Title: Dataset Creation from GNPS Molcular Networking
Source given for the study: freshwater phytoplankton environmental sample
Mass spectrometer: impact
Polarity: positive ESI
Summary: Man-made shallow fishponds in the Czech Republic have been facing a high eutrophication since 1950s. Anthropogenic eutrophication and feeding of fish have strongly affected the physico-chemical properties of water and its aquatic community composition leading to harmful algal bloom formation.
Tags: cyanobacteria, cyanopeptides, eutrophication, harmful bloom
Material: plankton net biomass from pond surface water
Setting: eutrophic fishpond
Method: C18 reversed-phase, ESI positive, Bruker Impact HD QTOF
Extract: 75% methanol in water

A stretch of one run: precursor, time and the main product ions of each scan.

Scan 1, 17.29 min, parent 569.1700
**large [25-100%]** 505.169, 506.171
**small [0-25%]** 184.072, 394.135, 420.079, 477.137, 477.177, 478.147, 487.157, 488.156, 503.153, 507.170, 551.152, 569.169

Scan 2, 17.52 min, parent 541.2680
**large [25-100%]** 512.320, 541.262

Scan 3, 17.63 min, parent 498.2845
**large [25-100%]** 135.080
**small [0-25%]** 91.054, 93.070, 102.054, 103.053, 105.069, 107.085, 112.086, 117.070, 127.086, 136.083, 155.082, 157.133, 161.096, 174.135, 213.086, 226.159, 237.163, 265.158, 303.179, 470.276, 487.300

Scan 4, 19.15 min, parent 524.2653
**large [25-100%]** 277.180, 351.216
**small [0-25%]** 109.101, 137.059, 216.062, 231.173, 249.185, 278.183, 320.222, 352.220, 383.242, 431.183, 432.184, 474.225, 492.238

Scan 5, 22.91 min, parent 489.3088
**large [25-100%]** 104.107, 132.101
**small [0-25%]** 105.110, 133.104, 184.073, 432.333

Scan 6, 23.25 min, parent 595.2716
**large [25-100%]** 494.348, 569.291, 595.270
**small [0-25%]** 109.102, 149.096, 197.130, 373.169, 401.164, 429.191, 456.210, 467.215, 484.199, 484.239, 486.263, 495.351, 512.229, 552.267, 570.299, 579.273

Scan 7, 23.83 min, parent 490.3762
**large [25-100%]** 104.107, 184.073
**small [0-25%]** 124.999, 237.221, 258.109, 311.258, 476.315, 490.374

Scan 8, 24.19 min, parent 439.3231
**large [25-100%]** 299.257
**small [0-25%]** 91.054, 93.070, 105.069, 111.080, 119.085, 131.085, 137.097, 145.101, 155.009, 157.101, 181.102, 249.163, 268.263, 300.261

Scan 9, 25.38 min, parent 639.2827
**large [25-100%]** 535.234, 552.235, 553.240, 554.251, 567.297, 569.311, 579.223, 580.229, 621.237
**small [0-25%]** 184.073, 517.224, 536.237, 561.248, 562.247, 563.263, 566.287, 568.298, 570.316, 581.235, 595.273, 622.241, 623.247

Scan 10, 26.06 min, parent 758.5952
**large [25-100%]** 758.592
**small [0-25%]** 184.071

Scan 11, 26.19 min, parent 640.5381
**large [25-100%]** 554.251, 581.239, 582.243, 597.271
**small [0-25%]** 495.238, 496.240, 505.222, 509.254, 510.262, 537.247, 538.254, 551.258, 552.271, 553.271, 555.253, 565.244, 566.249, 598.272, 609.235, 610.237, 621.270, 638.272

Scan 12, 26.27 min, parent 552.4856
**large [25-100%]** 89.059, 133.085, 145.122, 177.112, 184.073, 533.254, 534.258, 552.483
**small [0-25%]** 101.096, 189.147

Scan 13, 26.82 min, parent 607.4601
**large [25-100%]** 133.085, 545.254, 546.261, 547.258, 550.259, 573.250, 574.257, 605.275
**small [0-25%]** 177.112, 548.242, 551.260

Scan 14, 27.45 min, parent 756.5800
**large [25-100%]** 184.073, 756.577
**small [0-25%]** 133.086, 177.113, 185.076, 236.149, 454.353, 472.363, 473.368, 478.350, 494.344, 496.363, 497.367, 498.377, 499.382, 502.347, 520.364, 521.367, 656.549, 657.548

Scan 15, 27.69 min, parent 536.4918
**large [25-100%]** 147.065, 149.045, 281.051, 299.061, 415.036
**small [0-25%]** 89.059, 133.085, 145.122, 167.055, 221.084, 223.064, 239.095, 276.268, 282.051, 283.048, 300.062, 301.059, 326.966, 341.018, 344.976, 359.028, 416.037

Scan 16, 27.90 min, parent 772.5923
**large [25-100%]** 311.258, 312.261, 337.273, 338.277, 573.487
**small [0-25%]** 95.086, 109.101, 121.101, 123.117, 135.116, 137.131, 184.074, 219.210, 237.222, 245.224, 263.236, 313.267, 339.283, 495.294, 574.492, 575.496, 696.578

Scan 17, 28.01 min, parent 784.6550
**large [25-100%]** 133.086, 145.122, 184.073
**small [0-25%]** 89.060, 97.101, 101.095, 111.116, 113.133, 117.091, 127.149, 135.101, 141.164, 146.126, 155.180, 161.117, 177.111, 185.076, 189.148, 253.287, 341.341, 500.399, 520.362

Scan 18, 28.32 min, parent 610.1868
**large [25-100%]** 221.085, 355.070, 356.070
**small [0-25%]** 89.060, 101.096, 117.091, 133.086, 145.122, 147.065, 149.044, 167.055, 177.112, 189.148, 222.085, 239.095, 266.999, 281.051, 285.009, 299.062, 357.068, 400.984, 415.037

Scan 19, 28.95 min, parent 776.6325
**large [25-100%]** 313.274, 314.277, 339.289, 340.293, 577.520, 578.523
**small [0-25%]** 95.086, 109.100, 184.072, 239.237, 265.253, 315.280, 341.297, 497.309, 579.526

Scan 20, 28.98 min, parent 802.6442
**large [25-100%]** 313.274, 339.289, 577.519
**small [0-25%]** 184.073, 239.236, 265.252, 314.277, 340.294, 578.527, 579.529

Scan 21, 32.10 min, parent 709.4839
**large [25-100%]** 584.474, 585.478
**small [0-25%]** 89.059, 133.086, 177.111, 257.248, 371.227, 539.417, 540.415, 586.483, 628.501

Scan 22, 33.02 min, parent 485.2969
**large [25-100%]** 313.273
**small [0-25%]** 95.086, 98.984, 102.128, 155.009, 173.021, 239.237, 314.276, 315.277
